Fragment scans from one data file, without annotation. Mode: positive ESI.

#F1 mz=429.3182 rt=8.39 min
Mass: 111.891; 146.859; 278.953; 317.135; 340.364; 359.027; 376.299; 411.325; 429.318
intensity: 1; 1; 1; 3; 1; 2; 1; 2; 100

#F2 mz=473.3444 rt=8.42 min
Mass: 52.594; 466.720; 473.344
intensity: 5; 1; 100

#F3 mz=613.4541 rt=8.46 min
Mass: 64.024; 74.091; 86.096; 104.107; 184.073; 192.816; 259.017; 313.275; 337.896; 349.078; 424.327; 472.345; 478.327; 496.339; 497.342; 561.137
intensity: 3; 2; 3; 51; 63; 2; 3; 4; 2; 3; 2; 2; 11; 100; 3; 3

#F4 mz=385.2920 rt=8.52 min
Mass: 102.128; 116.143; 160.012; 334.960; 385.292
intensity: 10; 7; 1; 1; 100

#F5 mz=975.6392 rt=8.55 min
Mass: 81.117; 83.004; 104.107; 173.790; 184.073; 454.389; 504.341; 522.356
intensity: 15; 15; 67; 16; 60; 18; 19; 100

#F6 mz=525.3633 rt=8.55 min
Mass: 51.969; 55.079; 73.884; 104.107; 105.110; 184.073; 185.078; 186.078; 193.033; 205.844; 218.048; 226.151; 277.004; 353.140; 362.183; 382.055; 525.369
intensity: 30; 27; 27; 100; 54; 79; 47; 47; 29; 29; 29; 27; 33; 28; 31; 26; 81

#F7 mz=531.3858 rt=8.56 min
Mass: 59.043; 117.850; 383.841; 403.346; 493.293; 531.386
intensity: 4; 2; 3; 3; 3; 100

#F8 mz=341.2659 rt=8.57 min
Mass: 83.025; 189.027; 246.878; 273.059; 299.062; 341.266
intensity: 3; 3; 3; 3; 7; 100

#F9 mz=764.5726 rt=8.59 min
Mass: 60.081; 102.128; 104.107; 139.120; 184.074; 201.214; 533.026
intensity: 5; 100; 4; 3; 16; 3; 3

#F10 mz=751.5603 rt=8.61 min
Mass: 88.112; 89.116; 105.917; 169.792; 181.112; 196.200; 513.879
intensity: 100; 9; 8; 9; 8; 7; 10

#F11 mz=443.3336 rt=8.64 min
Mass: 90.983; 184.113; 233.960; 256.203; 354.155; 381.833; 443.334
intensity: 1; 2; 1; 1; 1; 2; 100

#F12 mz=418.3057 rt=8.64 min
Mass: 147.863; 195.797; 200.864; 308.863; 309.781; 418.306
intensity: 2; 1; 1; 1; 1; 100

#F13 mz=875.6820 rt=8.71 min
Mass: 86.096; 184.073; 758.568
intensity: 4; 100; 31

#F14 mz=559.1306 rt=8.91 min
Mass: 62.126; 559.131
intensity: 5; 100

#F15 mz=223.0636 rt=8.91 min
Mass: 91.058; 122.141; 176.986; 207.032; 209.012; 223.064
intensity: 2; 1; 1; 21; 7; 100

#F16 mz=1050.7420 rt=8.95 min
Mass: 73.892; 211.025; 391.825; 566.523; 659.356; 720.727
intensity: 75; 100; 85; 90; 84; 93

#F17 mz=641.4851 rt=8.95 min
Mass: 104.107; 184.073; 248.104; 506.362; 524.370
intensity: 80; 87; 7; 17; 100

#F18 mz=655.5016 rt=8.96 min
Mass: 60.084; 104.107; 184.073; 336.903; 383.730; 413.997; 506.360; 524.370; 537.850
intensity: 3; 38; 37; 4; 3; 3; 6; 100; 3

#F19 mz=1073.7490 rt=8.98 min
Mass: 61.960; 85.071; 104.107; 149.178; 184.073; 218.986; 248.009; 524.370; 529.711; 532.377; 550.384; 932.326
intensity: 6; 7; 75; 6; 100; 6; 6; 55; 6; 8; 54; 7

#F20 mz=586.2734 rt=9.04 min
Mass: 52.024; 82.109; 182.869; 299.139; 300.142; 463.434; 549.754; 555.470
intensity: 42; 44; 43; 87; 100; 45; 46; 45

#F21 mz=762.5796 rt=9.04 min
Mass: 86.096; 87.100; 181.203; 184.073; 185.077; 186.078; 187.081; 203.159; 304.959; 747.365; 762.582
intensity: 11; 4; 2; 100; 42; 39; 8; 2; 2; 3; 7

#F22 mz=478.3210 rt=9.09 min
Mass: 53.147; 478.322
intensity: 5; 100

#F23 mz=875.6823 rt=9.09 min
Mass: 86.096; 184.073; 758.568
intensity: 3; 100; 15

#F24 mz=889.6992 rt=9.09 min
Mass: 86.097; 184.073; 758.570
intensity: 3; 100; 23

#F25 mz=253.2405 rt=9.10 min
Mass: 102.128; 116.143
intensity: 20; 100

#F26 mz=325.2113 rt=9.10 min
Mass: 65.978; 79.928; 83.109; 91.983; 165.158; 176.107; 299.691; 325.211
intensity: 4; 4; 5; 5; 5; 37; 5; 100

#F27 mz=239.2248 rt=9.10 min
Mass: 102.128; 116.143
intensity: 100; 43

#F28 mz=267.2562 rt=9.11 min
Mass: 116.143; 130.159
intensity: 100; 14

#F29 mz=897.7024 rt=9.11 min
Mass: 51.059; 172.928; 184.074; 240.294; 293.166; 461.822; 479.765; 766.575; 871.703
intensity: 10; 10; 100; 11; 10; 11; 12; 39; 11

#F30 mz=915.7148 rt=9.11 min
Mass: 86.097; 184.074; 784.585
intensity: 3; 100; 15

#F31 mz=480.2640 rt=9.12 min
Mass: 331.143; 434.272; 435.244; 450.267; 480.265
intensity: 1; 6; 1; 1; 100

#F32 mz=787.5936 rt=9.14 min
Mass: 86.097; 184.074; 185.077
intensity: 4; 100; 2

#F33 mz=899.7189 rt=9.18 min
Mass: 70.087; 83.000; 85.031; 184.073; 213.786; 456.771; 665.787; 687.037; 748.269; 895.614
intensity: 15; 14; 13; 100; 13; 17; 19; 15; 17; 16

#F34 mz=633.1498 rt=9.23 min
Mass: 61.068; 177.155; 241.014; 366.438; 435.905; 452.484; 633.150
intensity: 1; 2; 1; 1; 2; 1; 100

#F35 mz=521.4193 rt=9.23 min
Mass: 70.906; 95.866; 101.060; 154.087; 182.025; 184.074; 189.939; 476.246; 485.398; 521.419
intensity: 30; 28; 43; 26; 27; 52; 29; 28; 43; 100

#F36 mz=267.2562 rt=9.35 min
Mass: 116.143; 130.159
intensity: 100; 13

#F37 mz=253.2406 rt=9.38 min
Mass: 102.128; 116.143; 130.159
intensity: 17; 100; 3

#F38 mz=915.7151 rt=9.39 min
Mass: 86.096; 184.073; 784.585
intensity: 3; 100; 23

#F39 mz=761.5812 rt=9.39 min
Mass: 86.097; 184.074; 185.077
intensity: 6; 100; 4

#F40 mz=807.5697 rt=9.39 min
Mass: 50.903; 68.092; 79.036; 86.096; 103.055; 146.982; 184.073; 185.077; 264.770; 280.285; 411.424; 624.501; 660.852; 748.495; 801.982; 807.567
intensity: 3; 3; 2; 8; 3; 6; 100; 4; 3; 3; 3; 5; 2; 3; 3; 7

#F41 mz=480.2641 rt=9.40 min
Mass: 434.271; 436.203; 450.267; 480.265
intensity: 5; 1; 1; 100

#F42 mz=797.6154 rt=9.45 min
Mass: 86.096; 184.073
intensity: 6; 100

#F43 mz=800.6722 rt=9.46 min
Mass: 86.097; 143.085; 171.790; 184.073; 185.077; 186.077; 246.010; 309.342; 595.988; 705.342
intensity: 5; 2; 3; 100; 19; 5; 3; 3; 3; 3

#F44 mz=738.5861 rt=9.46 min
Mass: 66.067; 78.061; 90.892; 94.129; 118.050; 234.054; 724.562; 738.583
intensity: 18; 18; 17; 24; 100; 22; 20; 36

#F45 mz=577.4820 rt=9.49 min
Mass: 109.101; 116.916; 272.272; 406.008; 451.671; 451.716; 577.481
intensity: 42; 48; 38; 50; 39; 44; 100

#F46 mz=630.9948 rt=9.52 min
Mass: 56.007; 69.022; 70.002; 120.002; 156.888; 208.827; 296.354; 356.779; 371.767; 500.381
intensity: 22; 20; 20; 23; 19; 23; 22; 100; 48; 24

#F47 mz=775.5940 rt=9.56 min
Mass: 72.934; 87.001; 95.086; 184.073; 296.838; 308.276; 385.274; 392.292
intensity: 13; 13; 13; 44; 16; 15; 100; 23

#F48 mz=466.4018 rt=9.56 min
Mass: 51.979; 58.973; 66.984; 88.112; 143.814; 148.993; 183.085; 195.794; 215.750; 437.260; 449.282
intensity: 12; 12; 12; 100; 13; 14; 13; 13; 12; 16; 36

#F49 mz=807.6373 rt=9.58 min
Mass: 70.966; 86.097; 168.020; 178.058; 179.881; 184.073; 185.077; 310.280; 372.003; 388.766; 409.927; 524.930
intensity: 2; 8; 2; 3; 2; 100; 4; 2; 2; 2; 2; 3

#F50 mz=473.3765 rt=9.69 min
Mass: 88.112; 107.856; 134.113; 189.188; 204.972; 241.112; 429.724; 431.814
intensity: 100; 9; 9; 8; 8; 9; 9; 11

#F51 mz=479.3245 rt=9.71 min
Mass: 53.999; 203.186; 269.803; 340.401; 384.356; 434.272; 452.231; 457.205
intensity: 9; 9; 8; 9; 10; 100; 9; 9

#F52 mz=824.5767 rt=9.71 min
Mass: 86.096; 184.073; 196.059; 198.089
intensity: 4; 100; 3; 8

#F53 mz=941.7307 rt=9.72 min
Mass: 86.097; 184.074; 810.602
intensity: 4; 100; 9

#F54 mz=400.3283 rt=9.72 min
Mass: 51.792; 52.623; 56.185; 67.400; 72.772; 104.987; 127.754; 140.439; 160.700; 163.546; 290.495
intensity: 72; 67; 61; 70; 90; 63; 74; 73; 75; 100; 72

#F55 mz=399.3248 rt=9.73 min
Mass: 102.128; 116.143; 130.159
intensity: 18; 100; 7

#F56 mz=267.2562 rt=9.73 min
Mass: 116.143; 130.159
intensity: 100; 11

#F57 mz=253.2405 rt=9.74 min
Mass: 102.128; 116.143; 130.159
intensity: 17; 100; 3

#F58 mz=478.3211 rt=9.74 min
Mass: 53.147; 434.259; 478.321
intensity: 5; 1; 100

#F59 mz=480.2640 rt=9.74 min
Mass: 53.363; 53.370; 434.271; 450.266; 480.264
intensity: 5; 2; 4; 1; 100

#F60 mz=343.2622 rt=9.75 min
Mass: 88.112; 102.128; 104.089; 116.144; 163.793
intensity: 100; 87; 40; 86; 35

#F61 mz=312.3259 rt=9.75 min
Mass: 54.945; 89.863; 102.091; 107.968; 126.104; 223.255; 248.780; 312.326
intensity: 5; 5; 5; 6; 5; 4; 4; 100

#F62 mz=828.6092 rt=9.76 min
Mass: 86.097; 125.000; 184.073; 724.117
intensity: 8; 2; 100; 2

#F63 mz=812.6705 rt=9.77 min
Mass: 86.096; 184.073; 185.077; 186.078
intensity: 4; 100; 7; 3

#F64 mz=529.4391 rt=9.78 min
Mass: 102.128; 116.143; 130.159
intensity: 29; 100; 7

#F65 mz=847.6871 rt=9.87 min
Mass: 81.929; 87.988; 168.842; 184.074; 194.942; 303.725
intensity: 13; 14; 15; 100; 17; 15

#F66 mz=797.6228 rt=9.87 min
Mass: 86.096; 184.073; 185.077; 739.464; 780.552
intensity: 5; 100; 5; 4; 8

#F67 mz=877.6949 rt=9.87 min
Mass: 55.900; 86.096; 184.073; 185.077; 290.885; 358.935; 408.034; 558.309; 609.349; 646.856; 761.588
intensity: 2; 5; 100; 6; 2; 2; 3; 2; 2; 2; 9

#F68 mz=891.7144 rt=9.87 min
Mass: 86.097; 184.074; 760.585
intensity: 3; 100; 21

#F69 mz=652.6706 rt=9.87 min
Mass: 88.112; 216.938; 225.077; 630.298
intensity: 100; 25; 23; 24

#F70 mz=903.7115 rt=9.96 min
Mass: 50.967; 99.888; 103.962; 124.042; 184.073; 393.686; 406.736; 772.687; 786.598; 843.823; 887.722
intensity: 6; 6; 5; 7; 100; 7; 7; 7; 30; 7; 7

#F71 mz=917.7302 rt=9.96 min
Mass: 86.097; 125.000; 184.073; 786.599
intensity: 3; 2; 100; 23

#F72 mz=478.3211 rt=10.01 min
Mass: 53.147; 434.259; 478.321
intensity: 5; 1; 100

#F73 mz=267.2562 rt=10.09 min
Mass: 116.143; 130.159
intensity: 100; 12

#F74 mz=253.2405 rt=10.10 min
Mass: 102.128; 116.144
intensity: 19; 100
